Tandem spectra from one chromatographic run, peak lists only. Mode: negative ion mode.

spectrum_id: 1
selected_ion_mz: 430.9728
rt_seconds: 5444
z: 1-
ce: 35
moz: [145.0784,168.9959,231.0080,281.1067,385.3163,386.2990,412.4509,413.3628,414.9813]
intensity: [7,100,7,100,10,4,6,6,3]

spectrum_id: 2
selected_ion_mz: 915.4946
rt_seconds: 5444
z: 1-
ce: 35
moz: [521.1425,550.2723,786.7380,793.9697,871.9155,872.8578,887.6541,889.6450,892.9656,897.2076]
intensity: [18,28,26,100,15,47,17,23,25,41]

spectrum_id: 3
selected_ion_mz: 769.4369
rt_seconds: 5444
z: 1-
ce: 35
moz: [277.2895,349.2158,400.3282,475.1432,556.4007,579.3038,626.5746,685.8038,734.1079,751.2904]
intensity: [100,29,21,20,29,25,23,51,43,77]

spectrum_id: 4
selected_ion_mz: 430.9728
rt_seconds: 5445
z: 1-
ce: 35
moz: [169.0275,170.0672,231.0650,269.0537,281.0688,282.0150,339.2995,385.2964,413.4271,414.2586]
intensity: [100,5,13,6,72,14,4,5,7,4]

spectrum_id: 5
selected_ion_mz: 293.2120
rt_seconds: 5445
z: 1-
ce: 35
moz: [125.1053,141.0892,148.9994,167.0676,185.0921,197.1580,209.0869,231.1623,249.2967,275.1234]
intensity: [7,4,6,3,100,39,9,5,15,41]

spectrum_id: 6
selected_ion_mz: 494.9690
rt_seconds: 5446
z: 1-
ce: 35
moz: [431.0374]
intensity: [100]

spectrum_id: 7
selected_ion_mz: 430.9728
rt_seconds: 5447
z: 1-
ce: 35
moz: [168.9698,169.9542,180.9175,230.9282,269.1835,281.0954,281.8798,384.7464,385.3748,412.7900]
intensity: [94,2,3,11,4,100,7,2,3,3]

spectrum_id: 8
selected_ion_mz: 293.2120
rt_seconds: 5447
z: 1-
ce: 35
moz: [125.0976,141.1226,149.0841,185.1697,197.2196,209.0847,223.2017,231.2754,249.2976,275.1090]
intensity: [5,3,9,100,30,7,3,3,17,26]

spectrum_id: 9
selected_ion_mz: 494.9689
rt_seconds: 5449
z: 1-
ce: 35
moz: [431.0669]
intensity: [100]

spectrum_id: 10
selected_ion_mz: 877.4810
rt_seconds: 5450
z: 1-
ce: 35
moz: [287.1663,415.3194,546.7271,696.3646,708.3825,727.9825,773.4832,813.0521,845.3583,859.2859]
intensity: [33,33,93,33,69,35,59,96,81,100]

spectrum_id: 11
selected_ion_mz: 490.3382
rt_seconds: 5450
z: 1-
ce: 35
moz: [444.4381,452.0177,453.6873,454.3238]
intensity: [100,3,3,28]

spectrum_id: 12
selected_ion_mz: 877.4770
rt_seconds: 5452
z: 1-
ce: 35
moz: [405.3458,529.4830,760.8574,779.5114,792.9321,813.1697,828.6724,831.0938,841.2228,859.5918]
intensity: [34,11,16,14,17,100,13,75,23,37]

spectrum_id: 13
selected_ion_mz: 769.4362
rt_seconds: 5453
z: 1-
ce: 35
moz: [476.3140,531.1936,549.5886,698.7057,717.8705,724.1196,726.9787,734.5856,743.3709,752.3950]
intensity: [30,42,100,41,60,37,31,49,46,63]

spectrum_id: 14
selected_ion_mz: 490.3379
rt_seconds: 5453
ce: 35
moz: [427.4563,444.4199,445.4851,446.4449,447.8087,452.0757,454.2131,455.3673]
intensity: [3,100,3,2,3,5,20,5]

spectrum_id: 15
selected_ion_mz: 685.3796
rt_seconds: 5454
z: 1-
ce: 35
moz: [255.2532,278.2802,513.2066,621.1507,625.5058,639.0965,640.4030,653.2934,666.9612,667.6788]
intensity: [56,45,92,100,52,86,50,71,90,75]

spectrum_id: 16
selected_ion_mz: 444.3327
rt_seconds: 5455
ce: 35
moz: [143.0369,155.0123,270.2857,271.2057,312.2754,326.3917,390.3981,398.2079,414.2852,426.7848]
intensity: [73,12,100,50,11,21,12,13,17,19]

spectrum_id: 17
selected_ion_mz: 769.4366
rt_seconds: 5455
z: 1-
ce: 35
moz: [251.1041,517.4250,565.5101,659.6001,686.6185,724.2969,726.9874,732.8724,742.9660,752.9059]
intensity: [36,28,25,27,60,54,86,30,35,100]

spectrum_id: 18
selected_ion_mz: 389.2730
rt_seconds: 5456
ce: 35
moz: [343.2077,371.3020,372.3343,373.4407]
intensity: [4,100,10,12]

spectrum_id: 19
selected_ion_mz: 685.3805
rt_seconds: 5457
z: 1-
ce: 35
moz: [256.2978,277.3253,278.3044,343.2769,513.1984,620.9304,638.7734,639.4740,667.1546,668.0476]
intensity: [9,100,9,14,9,15,15,18,10,25]

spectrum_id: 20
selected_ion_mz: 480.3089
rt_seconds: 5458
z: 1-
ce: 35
moz: [280.9712,362.1612,390.2628,392.1898,434.0541,434.8055,443.8868,461.5543,462.3743,463.8893]
intensity: [22,23,73,41,49,26,97,100,35,62]

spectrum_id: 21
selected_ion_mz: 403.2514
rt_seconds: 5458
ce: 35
moz: [152.9453,289.2468,335.3276,339.2827,357.0172,359.6542,367.3983,369.0656,384.9355,387.4240]
intensity: [39,24,44,100,77,42,52,22,63,84]

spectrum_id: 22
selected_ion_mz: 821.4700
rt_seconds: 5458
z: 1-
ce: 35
moz: [307.1282,505.2763,524.2682,537.5719,657.7695,661.8109,775.3589,777.5590,784.4493,803.5457]
intensity: [30,39,19,32,19,28,100,19,28,57]

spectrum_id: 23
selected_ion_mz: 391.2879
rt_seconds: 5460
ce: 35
moz: [276.2473,327.3149,337.1739,345.1960,354.9753,371.3329,373.3475,375.2767]
intensity: [9,13,3,100,2,4,33,7]

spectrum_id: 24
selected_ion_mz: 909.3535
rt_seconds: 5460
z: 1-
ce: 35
moz: [488.3752,597.2430,722.7859,825.1626,827.1789,844.8950,862.2481,871.3598,872.6370,890.5558]
intensity: [19,19,35,100,33,24,25,26,22,29]

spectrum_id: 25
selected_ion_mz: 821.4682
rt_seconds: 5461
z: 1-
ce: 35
moz: [330.9623,423.1472,529.6447,547.5031,623.6854,651.0880,716.8032,742.4067,763.8465,775.5128]
intensity: [83,33,47,36,51,34,59,50,40,100]

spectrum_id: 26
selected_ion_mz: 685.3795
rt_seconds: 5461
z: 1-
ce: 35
moz: [277.2707,278.1457,513.3350,514.1633,559.4874,618.2527,622.2156,640.3785,653.9108,667.8068]
intensity: [47,100,12,33,14,12,26,29,12,26]

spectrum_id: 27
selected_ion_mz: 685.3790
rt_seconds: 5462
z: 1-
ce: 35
moz: [249.0817,277.3087,278.2813,502.7708,514.3387,523.3630,604.3906,622.1046,640.2479,671.1826]
intensity: [32,95,100,23,82,26,37,78,66,30]

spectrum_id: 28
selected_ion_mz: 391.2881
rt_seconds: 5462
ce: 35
moz: [276.1316,327.3873,333.3922,337.3444,345.3071,355.2878,373.3329,375.2174]
intensity: [7,11,3,4,100,2,33,3]

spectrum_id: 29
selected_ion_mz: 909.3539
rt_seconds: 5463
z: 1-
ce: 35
moz: [261.2991,436.3247,547.3046,594.4411,832.2136,844.9476,848.3248,863.3499,864.8472,891.4636]
intensity: [37,58,45,60,28,100,59,71,30,77]

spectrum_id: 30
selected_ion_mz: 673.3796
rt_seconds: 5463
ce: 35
moz: [283.1546,301.2448,344.0132,379.4205,487.2467,520.5326,609.3544,616.9167,627.3200,641.2660]
intensity: [9,9,15,15,10,9,14,9,100,12]

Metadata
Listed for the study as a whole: Petroselinum crispum, blank sample
Instrument: LTQ-FT (Thermo Fisher Scientific)
Run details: organism: Petroselinum crispum; tissue: shoot; cultivar: Paramount; treatment: cultivation shelf grown
Data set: LC-MS analysis of parsley
